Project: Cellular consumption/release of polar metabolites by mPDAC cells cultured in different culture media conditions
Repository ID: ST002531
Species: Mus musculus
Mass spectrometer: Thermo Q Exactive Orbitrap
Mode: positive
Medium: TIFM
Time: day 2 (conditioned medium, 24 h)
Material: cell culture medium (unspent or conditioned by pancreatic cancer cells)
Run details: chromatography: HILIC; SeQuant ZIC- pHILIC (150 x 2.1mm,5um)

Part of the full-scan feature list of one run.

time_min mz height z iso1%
5.17 228.173 5.0e5 - -
5.17 231.142 4.6e5 - -
5.17 91.113 3.7e5 - -
5.17 139.067 3.6e5 - -
5.17 183.116 3.2e5 - -
5.17 166.073 2.6e5 - -
5.17 336.196 2.4e5 - -
5.17 400.888 1.7e5 - -
5.17 454.421 1.7e5 - -
5.17 523.471 1.5e5 - -
5.17 158.030 1.5e5 - -
5.17 350.418 1.4e5 - -
5.17 166.090 1.4e5 - -
5.17 256.782 1.2e5 - -
5.17 437.021 1.2e5 - -
5.17 264.963 1.2e5 - -
5.17 192.272 1.2e5 - -
5.17 294.444 1.2e5 - -
5.17 128.709 1.1e5 - -
5.17 164.067 1.1e5 - -
5.17 94.786 1.1e5 - -
5.17 146.713 1.1e5 - -
5.17 152.945 1.1e5 - -
5.17 74.852 1.0e5 - -
5.17 526.433 1.0e5 - -
5.17 162.562 1.0e5 - -
5.17 82.647 1.0e5 - -
5.17 74.214 9.2e4 - -
5.17 179.950 8.5e4 - -
5.17 78.099 8.3e4 - -
5.17 168.775 8.3e4 - -
5.17 121.251 7.8e4 - -
5.19 207.125 9.7e5 - -
5.19 352.199 6.4e5 1 23
5.19 342.208 2.8e5 - -
5.19 246.115 2.0e5 - -
5.19 227.090 1.6e5 - -
5.19 216.328 1.5e5 - -
5.19 355.217 1.5e5 - -
5.19 159.569 1.4e5 - -
5.19 159.449 1.3e5 - -
5.19 119.329 1.3e5 - -
5.19 86.420 1.2e5 - -
5.19 499.387 1.1e5 - -
5.19 245.196 9.9e4 - -
5.19 211.764 9.3e4 - -
5.19 90.458 8.4e4 - -
5.19 86.032 8.1e4 - -
5.19 90.042 7.3e4 - -
5.19 245.150 6.9e4 - -
5.20 114.055 9.6e5 - -
5.20 114.079 7.8e5 - -
5.20 202.108 6.0e5 - -
5.20 114.077 5.7e5 - -
5.20 117.090 5.7e5 - -
5.20 89.090 2.8e5 - -
5.20 228.145 2.6e5 - -
5.20 638.034 2.6e5 - -
5.20 184.097 2.5e5 - -
5.20 100.112 2.2e5 - -
5.20 218.139 2.0e5 - -
5.20 647.460 1.9e5 - -
5.20 117.099 1.9e5 - -
5.20 158.112 1.7e5 - -
5.20 117.102 1.5e5 - -
5.20 336.327 1.5e5 - -
5.20 322.911 1.4e5 - -
5.20 112.087 1.2e5 - -
5.20 98.814 1.1e5 - -
5.20 304.301 9.2e4 - -
5.20 144.157 9.1e4 - -
5.20 111.163 9.0e4 - -
5.20 416.216 8.9e4 - -
5.20 188.436 8.3e4 - -
5.22 95.061 2.9e5 - -
5.22 218.176 2.1e5 - -
5.22 366.153 1.9e5 - -
5.22 177.075 1.6e5 - -
5.24 251.131 1.7e5 - -
5.24 129.103 1.1e5 - -
5.24 99.043 9.8e4 - -
5.24 211.138 9.1e4 - -
5.24 586.860 8.5e4 - -
5.26 114.083 2.1e5 - -
5.26 222.123 2.0e5 - -
5.26 226.181 1.7e5 - -
5.26 358.155 1.7e5 - -
5.28 324.092 1.6e5 - -
5.28 332.186 1.5e5 - -
5.28 152.023 1.0e5 - -
5.30 242.101 7.5e5 1 10
5.30 137.046 3.5e5 - -
5.30 177.069 1.7e5 - -
5.30 220.133 1.1e5 - -
5.30 281.170 6.5e4 - -
5.30 171.138 6.4e4 - -
5.32 139.018 8.0e4 - -
5.34 325.155 3.5e5 - -
5.34 153.142 2.9e5 - -
5.34 103.054 1.9e5 - -
5.34 208.128 1.1e5 - -
5.34 135.123 9.7e4 - -
5.34 127.123 9.3e4 - -
5.34 204.124 6.5e4 - -
5.34 168.150 6.1e4 - -
5.36 91.054 1.2e5 - -
5.36 139.051 1.0e5 - -
5.36 199.145 9.3e4 - -
5.36 146.118 9.3e4 - -
5.36 302.148 8.2e4 - -
5.36 136.097 6.3e4 - -
5.36 123.886 5.0e4 - -
5.38 245.096 7.0e5 1 11
5.38 198.088 4.7e5 - -
5.38 638.019 1.6e5 - -
5.38 310.238 8.5e4 - -
5.38 199.170 8.4e4 - -
5.38 419.316 7.6e4 - -
5.40 168.094 4.9e5 1 17
5.40 166.066 4.4e5 - -
5.40 166.073 2.6e5 - -
5.40 424.005 2.3e5 - -
5.40 210.051 2.0e5 - -
5.40 227.086 1.9e5 - -
5.40 700.627 1.2e5 - -
5.40 298.115 1.1e5 - -
5.40 385.198 1.1e5 - -
5.40 366.373 4.8e4 - -
5.42 166.096 9.1e5 - -
5.42 241.155 5.3e5 1 16
5.42 212.085 1.6e5 - -
5.42 120.076 1.6e5 - -
5.42 77.039 1.4e5 - -
5.42 107.049 1.2e5 - -
5.42 523.463 1.0e5 - -
5.42 191.090 1.0e5 - -
5.42 149.024 9.3e4 - -
5.42 158.097 8.9e4 - -
5.42 225.124 8.7e4 - -
5.42 331.166 8.7e4 - -
5.42 548.299 7.5e4 - -
5.42 341.049 7.3e4 - -
5.42 115.979 7.1e4 - -
5.42 190.050 6.9e4 - -
5.42 90.042 5.8e4 - -
5.42 94.786 5.7e4 - -
5.42 470.993 5.4e4 - -
5.42 98.953 5.2e4 - -
5.42 82.284 4.8e4 - -
5.42 74.237 4.6e4 - -
5.44 377.175 7.4e5 1 17
5.44 128.108 5.7e5 - -
5.44 118.065 4.9e5 - -
5.44 144.081 3.9e5 1 15
5.44 410.175 2.6e5 - -
5.44 131.091 2.4e5 - -
5.44 454.121 2.0e5 - -
5.44 158.118 1.8e5 - -
5.44 159.500 1.6e5 - -
5.44 137.083 1.6e5 - -
5.44 315.159 1.6e5 - -
5.44 173.137 1.4e5 - -
5.44 826.717 1.2e5 - -
5.44 168.069 1.2e5 - -
5.44 79.054 9.9e4 - -
5.44 798.695 8.8e4 - -
5.44 424.364 8.4e4 - -
5.44 245.150 8.0e4 - -
5.44 828.734 7.9e4 - -
5.44 148.076 7.8e4 - -
5.44 138.035 7.6e4 - -
5.44 167.035 7.6e4 - -
5.44 244.119 7.4e4 - -
5.44 149.337 7.3e4 - -
5.44 354.190 6.7e4 - -
5.44 384.586 6.6e4 - -
5.44 104.427 5.6e4 - -
5.44 386.327 5.5e4 - -
5.44 142.117 5.3e4 - -
5.44 121.901 5.2e4 - -
5.44 360.171 4.6e4 - -
5.46 503.422 2.7e5 1 37
5.46 91.055 1.7e5 - -
5.46 282.101 1.4e5 - -
5.46 201.088 1.1e5 - -
5.46 240.171 1.0e5 - -
5.46 90.055 9.8e4 - -
5.46 297.218 9.6e4 - -
5.46 250.989 8.7e4 - -
5.46 115.087 8.3e4 - -
5.46 231.125 7.5e4 - -
5.46 170.129 7.4e4 - -
5.46 224.272 7.3e4 - -
5.46 161.108 7.1e4 - -
5.46 168.077 6.7e4 - -
5.46 798.568 6.3e4 - -
5.46 108.151 6.0e4 - -
5.46 115.618 5.6e4 - -
5.46 88.810 5.5e4 - -
5.46 178.108 5.4e4 - -
5.46 176.483 5.3e4 - -
5.46 86.032 5.2e4 - -
5.46 117.451 4.8e4 - -
5.48 234.078 7.5e5 1 10
5.48 190.087 6.7e5 - -
5.48 167.084 5.7e5 - -
5.48 131.050 5.5e5 1 11
5.48 339.346 5.1e5 - -
5.48 132.066 4.3e5 - -
5.48 159.507 2.1e5 - -
5.48 371.033 2.1e5 - -
5.48 824.702 1.7e5 - -
5.48 172.076 1.6e5 - -
5.48 150.113 1.6e5 - -
5.48 176.092 1.2e5 - -
5.48 401.248 1.0e5 - -
5.48 159.113 9.7e4 - -
5.48 198.113 9.3e4 - -
5.48 800.711 9.0e4 - -
5.48 171.077 9.0e4 - -
5.48 247.141 8.7e4 - -
5.48 85.202 8.2e4 - -
5.48 388.343 8.2e4 - -
5.48 163.076 7.7e4 - -
5.48 213.114 7.6e4 - -
5.48 142.134 7.5e4 - -
5.48 459.286 7.4e4 - -
5.48 167.102 7.3e4 - -
5.48 309.134 6.6e4 - -
5.48 174.150 5.8e4 - -
5.48 122.097 5.8e4 - -
5.48 74.219 5.3e4 - -
5.50 149.060 5.4e5 1 13
5.50 103.054 3.5e5 - -
5.50 166.110 2.3e5 - -
5.50 257.150 2.3e5 - -
5.50 245.077 1.9e5 - -
5.50 174.113 1.6e5 - -
5.50 449.011 1.5e5 - -
5.50 158.082 9.9e4 - -
5.50 468.391 8.9e4 - -
5.50 263.136 8.4e4 - -
5.50 113.035 7.8e4 - -
5.50 275.104 7.3e4 - -
5.50 526.433 7.1e4 - -
5.50 332.150 6.8e4 - -
5.50 158.612 4.7e4 - -
5.50 256.176 4.7e4 - -
5.50 394.190 4.6e4 - -
5.50 222.642 4.3e4 - -
5.52 280.166 3.4e5 - -
5.52 342.203 1.4e5 - -
5.52 156.077 1.2e5 - -
5.52 174.076 1.2e5 - -
5.52 204.107 1.0e5 - -
5.52 135.076 9.6e4 - -
5.52 822.687 9.0e4 - -
5.52 147.081 8.9e4 - -
5.52 142.087 8.6e4 - -
5.52 104.062 8.4e4 - -
5.52 212.129 7.8e4 - -
5.52 172.153 6.8e4 - -
5.52 166.053 6.3e4 - -
5.52 250.052 5.0e4 - -
5.54 166.107 4.2e5 - -
5.54 166.069 2.3e5 - -
5.54 237.137 1.9e5 - -
5.54 230.140 1.9e5 - -
5.54 244.064 1.6e5 - -
5.54 306.182 1.3e5 - -
5.54 383.219 1.2e5 - -
5.54 680.480 1.2e5 - -
5.54 187.108 7.9e4 - -
5.54 264.160 7.7e4 - -
5.54 147.066 7.6e4 - -
5.54 385.326 6.7e4 - -
5.54 224.129 6.6e4 - -
5.54 366.078 6.3e4 - -
5.54 98.824 5.2e4 - -
5.54 136.062 4.5e4 - -
5.56 289.041 2.9e5 - -
5.56 208.139 8.2e4 - -
5.56 220.134 7.1e4 - -
5.56 332.170 6.9e4 - -
5.56 200.103 6.8e4 - -
5.56 238.156 6.2e4 - -
5.56 204.124 6.1e4 - -
5.56 93.070 6.0e4 - -
5.56 283.166 5.9e4 - -
5.56 330.203 5.4e4 - -
5.56 138.092 4.9e4 - -
5.58 165.076 6.3e5 - -
5.58 192.144 1.2e5 - -
5.58 276.145 9.9e4 - -
5.58 408.369 6.8e4 - -
5.58 177.069 5.4e4 - -
5.58 228.233 4.6e4 - -
5.60 139.098 1.5e5 - -
5.60 145.098 1.2e5 - -
5.60 184.118 1.1e5 - -
5.60 216.124 6.0e4 - -
5.60 156.139 5.6e4 - -
5.60 325.129 4.7e4 - -
5.62 189.074 3.3e5 - -
5.62 261.122 2.8e5 - -
5.62 188.129 7.5e4 - -
5.62 315.167 6.6e4 - -
5.62 310.239 6.4e4 - -
5.64 187.058 1.9e5 - -
5.64 125.091 6.6e4 - -
5.66 233.112 2.5e5 - -
5.66 145.118 2.1e5 - -
5.66 94.053 8.3e4 - -
5.66 205.119 6.1e4 - -
5.66 388.255 4.7e4 - -
5.68 211.130 7.7e5 - -
5.68 135.067 1.3e5 - -
5.68 146.082 1.1e5 - -
5.68 148.118 9.8e4 - -
5.68 272.151 4.8e4 - -
5.70 215.049 1.4e5 - -
5.70 279.160 1.3e5 - -
5.70 136.097 7.4e4 - -
5.70 108.069 5.0e4 - -
5.70 208.109 4.5e4 - -
5.72 294.156 1.9e5 - -
5.72 280.155 7.6e4 - -
5.72 128.071 6.1e4 - -
5.74 186.088 1.4e5 - -
5.74 184.109 1.2e5 - -
5.74 130.061 8.3e4 - -
5.74 103.087 6.5e4 - -
5.78 274.142 5.0e5 - -
5.78 128.954 3.0e5 - -
5.78 400.245 2.6e5 - -
5.80 310.311 2.0e5 - -
5.80 223.158 1.9e5 - -
5.80 307.142 1.9e5 - -
5.82 189.089 3.8e5 - -
5.82 753.776 2.2e5 - -
5.82 210.088 1.3e5 - -
5.82 81.207 1.0e5 - -
5.84 143.060 4.6e5 - -
5.84 160.025 4.3e5 - -
5.84 241.107 2.9e5 - -
5.84 188.445 2.0e5 - -
5.84 85.182 1.3e5 - -
5.86 307.152 4.0e5 - -
5.86 159.560 3.1e5 - -
5.86 185.093 2.8e5 - -
5.86 245.197 2.2e5 - -
5.86 294.444 2.1e5 - -
5.86 160.062 1.9e5 - -
5.86 119.329 1.9e5 - -
5.86 74.234 1.1e5 - -
5.88 159.502 6.1e5 - -
5.88 245.127 4.7e5 - -
5.88 121.251 2.0e5 - -
5.88 264.962 1.9e5 - -
5.88 82.284 1.4e5 - -
5.88 88.810 1.4e5 - -
5.90 164.045 9.7e5 - -
5.90 424.001 6.6e5 - -
5.90 274.082 4.3e5 - -
5.90 311.041 3.2e5 - -
5.90 753.793 3.0e5 - -
5.90 198.099 2.9e5 - -
5.90 91.113 2.5e5 - -
5.90 586.861 2.4e5 - -
5.90 261.059 2.0e5 - -
5.90 271.362 1.9e5 - -
5.90 117.451 1.8e5 - -
5.90 97.533 1.8e5 - -
5.90 104.107 1.8e5 - -
5.90 125.920 1.8e5 - -
5.90 81.562 1.8e5 - -
5.90 437.018 1.7e5 - -
5.90 99.431 1.6e5 - -
5.90 106.000 1.6e5 - -
5.90 113.241 1.5e5 - -
5.90 312.402 1.5e5 - -
5.90 88.775 1.5e5 - -
5.90 90.092 1.5e5 - -
5.90 85.261 1.5e5 - -
5.90 74.222 1.4e5 - -
5.90 74.540 1.3e5 - -
5.92 300.084 7.3e5 - -
5.92 159.499 5.6e5 - -
5.92 181.010 4.2e5 - -
5.92 474.382 3.3e5 - -
5.92 523.469 2.4e5 - -
5.92 148.097 2.2e5 - -
5.92 667.653 2.1e5 - -
5.92 128.710 1.8e5 - -
5.92 384.586 1.8e5 - -
5.92 506.438 1.6e5 - -
5.92 86.420 1.5e5 - -
5.92 98.825 1.5e5 - -
5.92 72.699 1.4e5 - -
5.92 71.804 1.3e5 - -
